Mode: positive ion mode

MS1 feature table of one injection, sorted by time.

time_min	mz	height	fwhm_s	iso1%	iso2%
13.24	125.970	1.0e1	6	-	-
13.24	102.032	6.1e0	4	-	-
13.25	141.960	3.2e1	8	-	-
13.25	130.965	6.1e0	3	-	-
13.25	473.280	5.1e0	6	-	-
13.26	243.888	3.2e1	4	-	-
13.26	114.022	9.4e0	4	-	-
13.26	102.130	7.1e0	4	-	-
13.26	575.438	5.1e0	5	-	-
13.26	263.236	4.1e0	4	-	-
13.26	260.907	3.0e0	7	-	-
13.27	111.717	4.1e0	3	-	-
13.27	127.973	3.0e0	4	-	-
13.28	195.997	7.7e0	5	-	-
13.28	124.964	6.1e0	4	-	-
13.29	108.964	4.1e0	3	-	-
13.30	137.968	1.0e1	10	-	-
13.30	101.012	1.0e1	11	-	-
13.31	312.266	2.9e1	4	-	-
13.31	417.242	1.5e1	4	-	-
13.31	102.094	5.1e0	4	-	-
13.31	213.884	3.4e0	6	-	-
13.32	505.258	2.2e1	7	-	-
13.32	130.975	9.1e0	4	-	-
13.32	526.429	7.1e0	6	-	-
13.33	113.019	3.1e1	29	-	-
13.33	101.509	1.0e1	6	-	-
13.33	540.204	7.1e0	5	-	-
13.33	665.174	2.0e0	5	-	-
13.34	483.282	2.5e1	12	-	-
13.34	165.993	1.5e1	3	-	-
13.34	110.526	5.1e0	2	-	-
13.34	488.310	3.0e0	6	-	-
13.34	539.211	2.4e1	7	-	-
13.34	541.195	2.1e1	3	-	-
13.34	102.033	5.2e0	6	-	-
13.34	158.003	5.1e0	4	-	-
13.34	314.922	3.0e0	7	-	-
13.34	129.955	3.0e0	4	-	-
13.34	637.162	3.0e0	3	-	-
13.35	115.967	2.9e1	10	-	-
13.35	101.966	5.9e0	4	-	-
13.35	166.987	3.3e0	5	-	-
13.35	172.980	3.0e0	5	-	-
13.36	312.273	3.4e1	8	-	-
13.36	178.994	1.1e1	5	-	-
13.36	790.610	4.1e0	5	-	-
13.36	408.363	3.0e0	3	-	-
13.36	752.540	2.0e0	4	-	-
13.37	141.959	2.3e1	2	-	-
13.38	241.894	2.6e1	4	-	-
13.38	101.509	1.0e1	9	-	-
13.39	270.104	1.6e1	6	-	-
13.39	102.130	6.1e0	4	-	-
13.39	249.932	2.0e0	6	-	-
13.39	141.988	3.3e1	8	-	-
13.39	113.967	1.9e1	4	-	-
13.39	140.950	9.4e0	4	-	-
13.39	114.017	7.1e0	6	-	-
13.39	140.468	5.1e0	3	-	-
13.40	145.963	2.6e1	5	-	-
13.40	144.974	8.4e0	5	-	-
13.41	111.124	7.1e0	3	-	-
13.41	124.967	5.1e0	4	-	-
13.41	225.001	4.1e0	3	-	-
13.43	110.020	2.7e1	28	-	-
13.43	100.963	7.1e0	7	-	-
13.43	632.630	4.1e0	2	-	-
13.44	337.287	2.4e1	6	-	-
13.44	130.974	5.1e0	5	-	-
13.44	108.021	5.1e0	3	-	-
13.44	103.955	5.1e0	4	-	-
13.44	570.469	4.1e0	6	-	-
13.44	110.530	4.1e0	4	-	-
13.45	447.259	3.3e1	8	-	-
13.45	312.269	2.4e1	5	-	-
13.45	249.932	2.0e0	6	-	-
13.45	100.012	1.7e1	3	-	-
13.45	101.070	1.2e1	7	-	-
13.45	287.909	3.0e0	6	-	-
13.46	243.890	3.4e1	6	-	-
13.47	284.917	1.3e1	5	-	-
13.47	101.967	5.1e0	8	-	-
13.48	113.019	2.5e1	8	-	-
13.48	117.962	1.4e1	5	-	-
13.48	303.988	3.0e0	4	-	-
13.49	115.967	3.3e1	8	-	-
13.49	282.922	8.4e0	6	-	-
13.49	452.713	2.0e0	5	-	-
13.50	101.009	9.1e0	6	-	-
13.50	114.016	9.1e0	3	-	-
13.50	527.447	7.1e0	7	-	-
13.50	111.981	6.8e0	4	-	-
13.50	102.096	4.1e0	8	-	-
13.50	158.969	2.7e1	10	-	-
13.51	113.969	2.0e1	13	-	-
13.51	163.985	4.1e0	3	-	-
13.52	112.523	3.1e1	8	-	-
13.52	466.280	1.4e1	12	-	-
13.53	223.994	2.4e1	6	-	-
